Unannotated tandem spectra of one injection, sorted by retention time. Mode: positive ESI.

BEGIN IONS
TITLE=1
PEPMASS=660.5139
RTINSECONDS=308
86.0953 1
119.0837 2
124.9988 2
133.0600 2
184.0719 100
270.3109 3
313.2745 1
509.3617 1
519.4440 8
625.4433 2
642.5117 3
643.3948 2
643.4359 25
660.5112 96
END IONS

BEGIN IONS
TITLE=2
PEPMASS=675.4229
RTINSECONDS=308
125.0047 2
184.0724 89
281.2599 2
397.2892 4
577.5154 2
675.4152 100
END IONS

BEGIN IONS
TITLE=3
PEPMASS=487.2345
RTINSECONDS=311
97.0764 4
147.0170 5
147.1219 4
159.0255 2
165.0333 4
209.0785 3
210.9886 2
228.9937 3
305.0347 4
361.0934 7
362.8623 3
387.1435 3
417.1572 100
487.2346 56
END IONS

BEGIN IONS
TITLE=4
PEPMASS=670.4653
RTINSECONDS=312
119.0834 19
129.0527 3
189.1683 3
367.2877 5
385.2896 22
392.3121 5
495.3931 5
501.3448 10
519.3682 42
625.4238 11
653.3790 3
653.4542 100
653.4848 60
670.4613 60
END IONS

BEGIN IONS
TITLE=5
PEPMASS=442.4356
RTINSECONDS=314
59.0619 47
59.0870 1
88.1148 4
102.1263 2
360.3264 1
375.3560 2
406.3549 1
407.3954 2
425.2451 2
425.2902 2
425.3165 3
425.3377 4
425.3781 7
442.4378 100
END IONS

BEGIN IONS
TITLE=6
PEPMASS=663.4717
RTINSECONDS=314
59.0609 3
184.0770 6
185.0649 2
301.1372 2
384.3759 3
385.2903 3
548.4802 2
551.3497 2
645.6152 5
663.4731 100
END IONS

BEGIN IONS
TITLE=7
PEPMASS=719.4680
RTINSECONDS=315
184.0745 60
185.0745 10
219.1754 18
301.1385 7
441.2977 18
578.5093 7
604.5403 48
616.4190 10
621.4642 9
656.5056 6
661.5020 9
702.4274 9
702.4653 9
719.4592 100
END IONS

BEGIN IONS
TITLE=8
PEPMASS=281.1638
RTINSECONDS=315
93.0336 1
94.0333 1
121.0279 4
122.0330 3
123.0320 3
149.0231 52
150.0259 79
150.8113 1
151.0281 100
205.0837 3
206.0877 7
207.0917 18
239.1541 1
281.1659 25
END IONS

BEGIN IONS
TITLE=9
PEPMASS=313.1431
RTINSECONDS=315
59.0635 4
65.0397 2
91.0544 95
121.0279 9
149.0217 100
159.1327 2
205.0851 30
212.1354 6
239.0726 5
271.1700 5
271.9398 2
296.2220 5
296.2409 1
313.1475 62
END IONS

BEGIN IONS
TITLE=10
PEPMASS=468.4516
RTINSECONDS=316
59.0628 33
88.1206 2
133.0813 4
180.1674 3
180.1788 3
283.1773 23
419.3813 3
433.3931 13
450.4410 14
451.3641 9
451.3919 4
451.4287 8
451.4467 14
468.4516 100
END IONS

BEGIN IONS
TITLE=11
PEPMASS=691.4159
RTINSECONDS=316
301.1393 32
413.2642 100
548.4855 2
576.4979 3
631.4547 3
691.4135 45
END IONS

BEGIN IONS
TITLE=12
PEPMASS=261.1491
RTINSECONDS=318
54.9901 9
98.9742 100
99.9788 69
107.0709 4
139.9996 57
141.0031 10
158.9971 18
159.0269 46
160.0074 31
160.0303 31
201.0571 23
226.1242 24
243.1942 19
243.2173 13
END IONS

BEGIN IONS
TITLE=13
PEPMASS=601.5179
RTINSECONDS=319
151.1080 2
413.2644 2
414.2685 2
415.2472 3
481.2879 1
601.5198 100
END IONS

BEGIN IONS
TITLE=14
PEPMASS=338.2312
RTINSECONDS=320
57.0769 4
59.0627 100
60.0673 10
60.0827 27
85.0954 8
114.0988 6
149.0236 6
256.2704 13
279.1575 13
293.2042 5
303.2274 4
303.2921 7
303.3109 4
321.3112 13
END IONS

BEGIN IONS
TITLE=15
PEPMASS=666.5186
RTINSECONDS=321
184.0727 4
415.1789 1
590.4500 4
608.4649 100
621.3429 48
666.5159 22
END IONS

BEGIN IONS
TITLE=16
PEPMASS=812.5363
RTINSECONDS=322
184.0750 2
340.2887 1
341.2971 2
623.5079 15
625.5276 3
626.5255 7
626.5539 1
627.5222 51
632.6280 2
754.5274 1
754.5577 2
794.7016 2
795.5013 3
812.5338 100
END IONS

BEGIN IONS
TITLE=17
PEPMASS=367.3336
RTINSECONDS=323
88.1122 81
89.1153 27
95.0854 4
133.1011 4
135.1164 4
147.1167 3
149.1312 3
161.1301 3
257.2231 7
263.0154 4
283.2437 3
285.2545 4
322.3092 8
367.3356 100
END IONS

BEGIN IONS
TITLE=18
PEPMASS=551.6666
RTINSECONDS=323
59.0640 11
476.2244 2
551.6682 100
END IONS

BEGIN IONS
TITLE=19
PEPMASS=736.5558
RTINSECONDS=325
184.0733 14
282.2866 1
283.2849 1
595.4744 6
678.5081 100
701.5361 1
719.5493 1
736.5461 72
END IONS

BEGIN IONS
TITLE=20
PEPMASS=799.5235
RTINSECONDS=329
149.0232 3
167.0308 1
279.1593 1
391.2845 13
392.2867 14
409.3213 1
444.2147 1
601.5106 1
614.5099 1
680.4241 1
712.4273 3
740.4604 2
741.5117 1
799.5272 100
END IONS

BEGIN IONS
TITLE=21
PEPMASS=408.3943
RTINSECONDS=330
57.0729 3
71.0869 3
113.1327 6
149.0226 100
167.0334 18
261.1487 6
279.1570 17
320.2817 2
320.2966 6
334.3086 2
351.3341 2
391.2846 86
391.3709 12
408.3951 69
END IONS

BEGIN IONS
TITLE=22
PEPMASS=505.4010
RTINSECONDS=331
59.0632 36
392.3074 1
487.4435 10
505.4008 100
END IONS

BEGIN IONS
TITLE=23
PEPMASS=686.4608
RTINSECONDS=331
113.1328 2
149.0220 27
167.0363 6
205.0885 10
261.1520 5
279.1576 28
296.1748 1
296.1960 1
391.2838 100
408.3096 3
535.3652 2
545.4402 1
645.2964 1
686.4611 26
END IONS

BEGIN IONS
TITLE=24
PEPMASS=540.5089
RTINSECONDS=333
59.0629 12
88.1097 1
301.1581 1
372.9799 2
464.4515 3
491.4589 1
505.4606 1
523.4254 3
523.4657 1
523.4899 1
540.5063 100
END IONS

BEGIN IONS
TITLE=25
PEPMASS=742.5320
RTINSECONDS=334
184.0733 4
341.3075 4
353.2762 2
599.5016 31
601.5162 6
627.5306 29
683.3990 5
683.4226 2
683.4702 2
683.5011 4
725.4858 3
725.5107 5
725.5625 2
742.5345 100
END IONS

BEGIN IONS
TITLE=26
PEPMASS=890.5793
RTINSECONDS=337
327.2906 2
610.3196 21
611.5421 10
612.5410 15
613.5254 100
806.4995 1
807.5115 2
808.5101 19
828.4824 21
849.4575 2
873.4445 1
873.5679 38
890.5746 44
END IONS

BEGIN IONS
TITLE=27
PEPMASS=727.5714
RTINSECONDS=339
146.9825 1
184.0725 26
449.3548 2
522.4531 2
526.4827 1
543.4457 1
544.4405 5
544.5144 1
667.4339 1
668.4349 10
725.2727 1
727.5696 100
END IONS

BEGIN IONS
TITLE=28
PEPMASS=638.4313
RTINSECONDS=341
88.1130 6
223.0510 3
271.2050 2
279.1144 3
335.1769 4
353.1862 1
354.1930 1
432.1790 1
453.1209 5
509.1851 21
565.2459 15
621.3091 100
638.4319 34
END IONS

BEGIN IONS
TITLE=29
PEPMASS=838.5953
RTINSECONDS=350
184.0721 3
651.5318 6
652.5358 9
653.5464 100
697.5108 3
780.5540 33
END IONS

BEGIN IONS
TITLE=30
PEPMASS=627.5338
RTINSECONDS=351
119.0853 1
149.0742 1
203.1777 2
267.2670 1
269.2246 1
341.3047 19
378.3722 1
395.3156 1
420.3852 2
497.4126 17
609.4653 8
625.5382 1
627.5322 100
END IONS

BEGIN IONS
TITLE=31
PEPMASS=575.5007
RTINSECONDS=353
81.0708 1
95.0855 1
109.1089 1
149.0239 10
150.0256 4
205.0832 5
206.0878 2
245.2218 1
263.2367 1
279.1618 14
280.1628 15
319.2776 1
575.5016 100
END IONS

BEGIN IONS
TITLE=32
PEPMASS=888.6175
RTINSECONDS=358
184.0718 8
628.5367 6
703.5623 21
790.6381 1
808.6476 2
830.5679 100
870.6393 1
END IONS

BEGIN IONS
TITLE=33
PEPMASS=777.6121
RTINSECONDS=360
184.0728 36
341.3047 2
578.5226 11
591.5331 12
592.5361 100
604.5369 2
605.5410 3
627.5350 10
628.5366 9
636.5091 3
651.5345 6
719.5378 14
734.0242 3
764.4647 3
END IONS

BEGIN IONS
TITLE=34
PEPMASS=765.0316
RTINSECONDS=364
184.0735 2
203.1796 2
330.2792 2
337.2738 15
338.2773 4
579.5258 1
603.5317 4
623.5009 100
624.5052 65
706.5362 8
707.5378 4
765.0314 7
END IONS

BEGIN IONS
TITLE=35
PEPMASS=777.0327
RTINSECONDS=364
184.0743 12
265.2561 1
352.2826 1
591.5322 100
592.5384 41
596.5798 1
627.5330 4
635.5015 6
636.5109 3
777.0314 12
END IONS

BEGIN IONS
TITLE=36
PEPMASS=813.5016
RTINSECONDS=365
184.0741 2
341.3054 9
342.3093 7
374.2688 1
375.2726 1
626.5294 1
627.5343 21
628.5366 100
END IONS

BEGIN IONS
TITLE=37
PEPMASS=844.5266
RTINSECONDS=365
184.0738 15
616.5954 2
627.5441 2
646.6089 5
653.5439 4
659.5951 27
664.6156 6
701.5428 3
757.5532 2
785.4489 6
786.5925 4
789.4613 2
826.6678 13
844.5280 100
END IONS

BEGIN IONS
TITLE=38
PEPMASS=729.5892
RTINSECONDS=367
86.0989 1
125.0009 2
146.9825 2
184.0735 50
523.4721 1
524.4716 4
528.5129 1
545.4541 1
546.4558 7
669.4422 2
670.4487 11
711.5779 6
727.2577 3
729.5820 100
END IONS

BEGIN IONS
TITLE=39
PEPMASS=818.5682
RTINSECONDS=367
184.0740 12
337.2652 1
385.2740 1
629.5525 1
633.5441 1
633.5817 3
656.6161 1
677.5313 1
677.5771 1
738.6229 1
760.5817 7
801.5897 1
815.9448 1
818.5623 100
END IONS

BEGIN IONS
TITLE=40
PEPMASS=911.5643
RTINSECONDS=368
283.0227 6
569.5164 1
651.5049 3
707.5549 5
726.5439 23
729.5184 3
729.5355 5
829.5289 5
829.5757 4
829.5940 5
851.4916 4
877.5125 2
911.5587 100
END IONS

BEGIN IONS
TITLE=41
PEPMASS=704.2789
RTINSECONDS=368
125.0011 2
184.0739 100
185.0772 13
282.2837 2
686.5638 4
END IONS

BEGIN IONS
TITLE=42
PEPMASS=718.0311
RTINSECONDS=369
184.0732 99
185.0741 4
450.3142 4
478.3414 5
520.4932 4
545.4636 4
669.4417 16
670.4429 13
682.5641 3
700.5677 4
700.5831 6
706.5356 100
707.5391 78
718.0281 32
END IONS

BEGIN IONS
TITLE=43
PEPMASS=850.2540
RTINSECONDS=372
184.0730 6
281.0495 5
341.0148 5
355.0706 27
371.1001 19
429.0854 8
445.1169 13
587.5354 11
651.5345 7
665.5522 31
732.5498 33
763.4565 8
815.2151 9
850.2502 100
END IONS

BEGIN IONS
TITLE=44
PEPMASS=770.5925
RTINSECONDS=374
184.0729 78
311.2565 8
337.2736 10
573.4865 22
581.5418 7
591.4949 12
627.5325 100
711.4377 16
753.5436 13
768.0987 4
END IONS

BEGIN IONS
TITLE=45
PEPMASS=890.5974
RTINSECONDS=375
184.0742 1
613.5530 28
630.5557 2
630.6016 2
705.5793 100
790.6490 3
792.6592 11
806.5666 2
807.5714 9
810.6727 3
830.5219 2
832.5844 9
873.5855 11
890.5898 97
END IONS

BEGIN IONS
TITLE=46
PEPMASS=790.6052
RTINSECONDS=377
184.0733 16
264.2685 1
363.2896 1
603.5333 3
604.5363 5
605.5435 37
610.5906 1
649.5177 32
732.5530 100
END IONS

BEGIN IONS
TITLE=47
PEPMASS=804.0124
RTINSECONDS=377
184.0731 100
603.5317 14
604.5348 22
605.6104 12
617.5524 10
618.5469 68
619.5497 12
621.4802 11
621.4970 14
641.6293 17
745.4808 30
782.5702 24
783.5713 21
784.5676 22
END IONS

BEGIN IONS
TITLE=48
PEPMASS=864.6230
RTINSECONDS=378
184.0733 9
679.5646 21
766.6466 2
806.5687 100
END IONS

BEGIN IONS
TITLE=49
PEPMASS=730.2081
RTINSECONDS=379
125.0005 3
184.0730 100
185.0743 7
308.2952 17
310.3105 8
532.5107 5
547.5237 2
549.5226 2
550.5136 4
588.4988 4
604.5331 2
711.5807 10
711.6302 2
712.5700 17
END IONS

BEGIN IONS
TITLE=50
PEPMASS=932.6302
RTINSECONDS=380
623.4974 7
655.5656 100
832.5687 1
915.5860 23
932.6245 21
END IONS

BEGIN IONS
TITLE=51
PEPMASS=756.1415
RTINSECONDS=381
125.0006 5
184.0729 100
185.0740 4
550.5027 5
571.4624 5
572.4595 13
572.4931 5
573.4649 5
573.4840 4
696.4598 31
706.5109 5
END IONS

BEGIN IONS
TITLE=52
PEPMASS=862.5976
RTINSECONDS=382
184.0717 3
262.2515 10
584.5708 5
602.5853 21
620.6016 5
677.5528 44
721.5200 6
764.6401 100
780.5546 16
782.6534 31
802.4699 11
819.4855 3
844.6077 3
845.6928 4
END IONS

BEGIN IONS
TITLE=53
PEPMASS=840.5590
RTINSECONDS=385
184.0723 4
389.3046 1
402.3010 1
655.5649 100
699.5338 50
782.5696 38
840.5668 78
END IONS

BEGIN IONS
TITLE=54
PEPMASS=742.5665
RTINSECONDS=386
184.0731 3
313.2739 4
314.2770 4
315.2800 2
599.5015 9
600.5057 15
601.5110 100
627.5345 2
END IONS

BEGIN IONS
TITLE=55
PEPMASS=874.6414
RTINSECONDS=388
184.0751 3
352.2859 1
575.5093 4
577.5323 2
601.5140 3
605.5500 10
606.5528 25
606.5945 1
649.5121 2
650.5308 5
689.6412 100
758.5801 1
759.5666 7
874.6528 100
END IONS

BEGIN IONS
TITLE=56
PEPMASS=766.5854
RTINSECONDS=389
184.0723 1
203.1785 1
265.2501 1
330.2782 1
339.2885 13
623.5244 1
625.5161 100
764.0903 1
END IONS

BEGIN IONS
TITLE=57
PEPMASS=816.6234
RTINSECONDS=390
184.0727 10
389.3040 4
629.5544 1
631.5639 100
675.5330 60
758.5677 79
END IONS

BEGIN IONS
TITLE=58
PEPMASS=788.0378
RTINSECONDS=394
124.9997 3
184.0726 80
185.0755 22
186.0774 16
603.5327 100
647.5009 5
745.4727 5
784.5854 3
788.0489 3
END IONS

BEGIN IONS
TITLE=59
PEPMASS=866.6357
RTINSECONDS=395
184.0727 4
681.5814 100
725.5538 3
808.5834 50
END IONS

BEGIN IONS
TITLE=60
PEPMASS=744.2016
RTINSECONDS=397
252.2681 3
264.2682 17
282.2781 2
300.2896 2
534.5222 6
546.5233 33
548.5406 4
564.5344 39
582.5432 5
601.5188 6
602.5222 41
603.5253 31
726.5865 100
END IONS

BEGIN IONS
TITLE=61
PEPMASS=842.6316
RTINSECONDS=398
184.0732 10
656.5654 1
657.5787 61
701.5478 3
784.5844 100
END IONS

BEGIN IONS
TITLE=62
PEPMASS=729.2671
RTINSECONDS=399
184.0691 8
184.0813 10
264.2676 38
265.2665 17
530.5335 10
531.5307 12
546.5226 9
548.5294 29
548.5532 10
549.5413 38
566.5646 13
567.5619 21
710.5964 40
711.5887 100
END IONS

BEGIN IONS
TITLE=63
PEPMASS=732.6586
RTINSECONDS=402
86.0975 3
124.9996 7
166.0621 1
184.0725 100
184.9604 1
185.0750 45
531.5326 1
591.5244 6
655.5259 1
714.5981 18
730.2734 9
END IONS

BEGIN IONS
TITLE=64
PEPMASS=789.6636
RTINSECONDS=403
184.0724 12
185.0740 1
603.5325 11
604.5362 100
605.5504 6
730.4917 2
731.6046 19
754.6053 2
772.6169 2
END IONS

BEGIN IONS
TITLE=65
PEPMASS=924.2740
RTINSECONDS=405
281.0493 4
341.0236 5
355.0842 6
371.1068 17
429.0872 11
445.1223 7
612.5973 7
630.5901 5
630.6261 12
792.6674 73
810.6849 23
810.7101 9
890.6365 100
907.6656 10
END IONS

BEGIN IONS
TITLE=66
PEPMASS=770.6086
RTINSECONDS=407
184.0734 9
262.2531 15
560.5400 6
572.5393 31
574.5553 4
590.5504 38
608.5602 5
629.5392 6
752.6016 100
760.5829 3
761.5847 7
762.5931 6
763.5937 2
770.6046 85
END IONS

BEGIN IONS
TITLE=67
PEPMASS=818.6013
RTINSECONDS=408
184.0727 15
633.5679 1
677.5471 14
760.5815 100
818.6030 71
END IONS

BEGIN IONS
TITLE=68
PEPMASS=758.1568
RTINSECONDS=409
124.9992 2
184.0730 100
185.0750 5
339.2985 2
480.2978 2
726.5398 6
739.6024 2
740.6238 2
END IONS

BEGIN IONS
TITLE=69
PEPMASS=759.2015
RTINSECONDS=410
124.9995 2
184.0723 100
185.0753 12
339.2885 3
340.2987 3
605.5801 2
727.5430 2
727.5637 2
734.5687 4
735.5607 4
740.6134 2
756.5449 6
757.5758 4
757.6362 2
END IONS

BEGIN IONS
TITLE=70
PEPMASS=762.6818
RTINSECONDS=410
86.0975 3
124.9999 7
184.0727 100
185.0755 58
186.0772 34
385.2722 2
497.3417 3
498.3466 2
760.1566 16
END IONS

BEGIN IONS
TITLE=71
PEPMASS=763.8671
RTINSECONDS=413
124.9997 3
184.0729 100
185.0758 49
186.0772 37
187.0801 5
761.1586 8
END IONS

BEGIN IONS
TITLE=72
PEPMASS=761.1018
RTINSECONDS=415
86.0979 4
125.0000 8
166.0623 2
184.0730 100
185.0753 10
496.3380 3
504.3445 1
577.5184 1
758.1578 4
759.1589 3
END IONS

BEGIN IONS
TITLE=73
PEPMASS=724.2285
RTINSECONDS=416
147.1156 4
163.1140 3
203.1766 3
269.2272 5
335.2679 4
337.2714 6
339.2825 20
339.3031 13
361.2679 100
364.2555 39
484.2969 18
577.5159 98
583.5004 40
583.5308 43
END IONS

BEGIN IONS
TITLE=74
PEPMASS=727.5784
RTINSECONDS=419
337.2739 32
338.2767 32
339.2888 98
340.2927 100
364.2903 7
388.2603 55
389.2639 55
390.2762 21
391.2784 18
462.2971 9
463.2986 11
585.5235 8
586.5256 86
709.5335 11
END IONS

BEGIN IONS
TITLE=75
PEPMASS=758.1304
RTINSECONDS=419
184.0725 100
185.0767 4
250.2602 2
262.2529 2
263.2520 2
560.5278 4
561.5293 3
574.5540 2
577.5638 4
578.5541 5
616.5359 2
739.6221 16
740.5997 14
756.1600 2
END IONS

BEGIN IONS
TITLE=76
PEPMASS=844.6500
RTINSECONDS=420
184.0724 4
352.2858 1
659.5938 100
703.5580 6
786.5959 37
END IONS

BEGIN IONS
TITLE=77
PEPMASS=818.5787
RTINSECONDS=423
184.0721 10
633.5805 100
677.5479 32
760.5848 63
818.5894 95
END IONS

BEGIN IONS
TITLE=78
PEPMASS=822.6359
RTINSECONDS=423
184.0717 5
262.2527 3
264.2689 8
339.2909 1
480.3120 2
612.5826 2
624.5717 28
626.5863 3
642.5845 37
660.5889 5
680.5556 3
681.5682 29
764.5816 1
804.6333 100
END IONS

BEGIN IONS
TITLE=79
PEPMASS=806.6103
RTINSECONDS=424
184.0728 7
250.2522 1
262.2530 20
264.2687 2
280.2641 2
596.5746 1
608.5742 13
610.5881 1
626.5853 45
644.5953 9
748.5851 4
788.6381 100
END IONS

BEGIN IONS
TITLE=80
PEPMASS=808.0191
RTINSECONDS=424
184.0737 3
262.2523 16
263.2557 10
280.2606 2
608.5735 2
609.5719 13
611.5858 1
626.5886 7
627.5882 42
645.5972 6
749.5137 2
749.5862 3
789.6382 100
790.6428 3
END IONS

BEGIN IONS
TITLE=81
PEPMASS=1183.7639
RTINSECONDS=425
289.1510 17
937.1017 12
937.6088 13
994.1516 12
1050.1904 10
1050.6913 14
1087.6648 20
1120.6919 100
1121.0277 21
1124.2218 12
1139.7009 16
1173.2577 10
1173.7590 20
1178.0363 26
END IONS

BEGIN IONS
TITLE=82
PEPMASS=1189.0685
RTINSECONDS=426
937.1069 6
993.6442 7
1050.1849 7
1087.3378 9
1120.3564 34
1120.6948 15
1123.7234 7
1139.3636 6
1173.2572 9
1177.7097 9
1183.3834 100
1183.7167 44
1184.0488 8
1189.0558 10
END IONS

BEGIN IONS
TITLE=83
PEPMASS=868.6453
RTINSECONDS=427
184.0736 7
397.3703 1
683.5960 100
810.5990 81
END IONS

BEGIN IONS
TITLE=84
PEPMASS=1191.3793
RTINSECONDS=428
825.3682 3
924.4702 4
925.4551 3
995.1335 3
1095.3271 3
1122.3744 4
1122.6982 6
1128.0413 3
1128.3580 10
1174.2764 3
1185.3853 12
1185.7183 25
1186.0630 3
1191.3821 100
END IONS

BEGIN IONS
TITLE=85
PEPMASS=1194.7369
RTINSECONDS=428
289.1494 5
937.1258 4
1050.1873 5
1087.3297 8
1120.3563 29
1120.6920 13
1173.2609 4
1177.7028 6
1178.0436 4
1183.3794 100
1183.7196 32
1184.0435 4
1189.0637 11
1189.3971 5
END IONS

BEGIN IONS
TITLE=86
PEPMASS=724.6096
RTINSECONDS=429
164.0072 4
264.2668 15
278.2816 3
337.2653 2
361.2699 8
364.2688 3
544.5388 7
561.5117 5
561.5342 5
562.5464 4
562.5745 2
583.5126 8
681.4777 45
724.6052 100
END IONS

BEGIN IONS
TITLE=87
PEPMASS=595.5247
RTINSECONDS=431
264.2665 2
265.2482 3
265.2709 4
266.2769 2
281.2449 2
282.2809 4
283.2830 3
311.2596 5
313.2711 57
339.2886 51
341.3002 4
577.5161 100
577.5729 18
578.5449 2
END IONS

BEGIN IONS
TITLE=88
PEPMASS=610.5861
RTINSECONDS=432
59.0626 8
252.2666 9
264.2679 42
282.2783 6
312.2592 3
313.2635 3
338.2750 4
339.2820 3
562.5510 9
574.5542 28
575.4943 12
592.5662 100
593.5054 3
610.5840 91
END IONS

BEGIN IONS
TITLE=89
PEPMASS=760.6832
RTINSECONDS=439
86.0978 2
124.9999 5
184.0730 100
185.0757 30
742.6282 10
758.1465 1
758.2040 6
END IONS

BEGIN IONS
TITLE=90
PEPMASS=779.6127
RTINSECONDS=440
387.2886 7
388.2932 9
389.3052 60
390.3051 95
391.2787 31
392.2923 4
393.2937 4
512.3152 4
513.3168 6
637.5580 9
638.5589 100
761.5630 6
777.0881 3
END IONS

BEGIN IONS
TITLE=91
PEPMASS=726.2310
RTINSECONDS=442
265.2480 3
337.2764 21
339.2897 100
363.2863 2
388.2619 36
390.2615 5
390.2843 14
392.2719 5
462.2809 3
462.2988 3
585.5212 32
708.5229 4
708.5549 3
724.2396 7
END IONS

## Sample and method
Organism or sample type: Mus musculus
Run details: material: sciatic nerve; time: 24 weeks of age; treatment: high-fat diet; strain: C57BL/6
Project: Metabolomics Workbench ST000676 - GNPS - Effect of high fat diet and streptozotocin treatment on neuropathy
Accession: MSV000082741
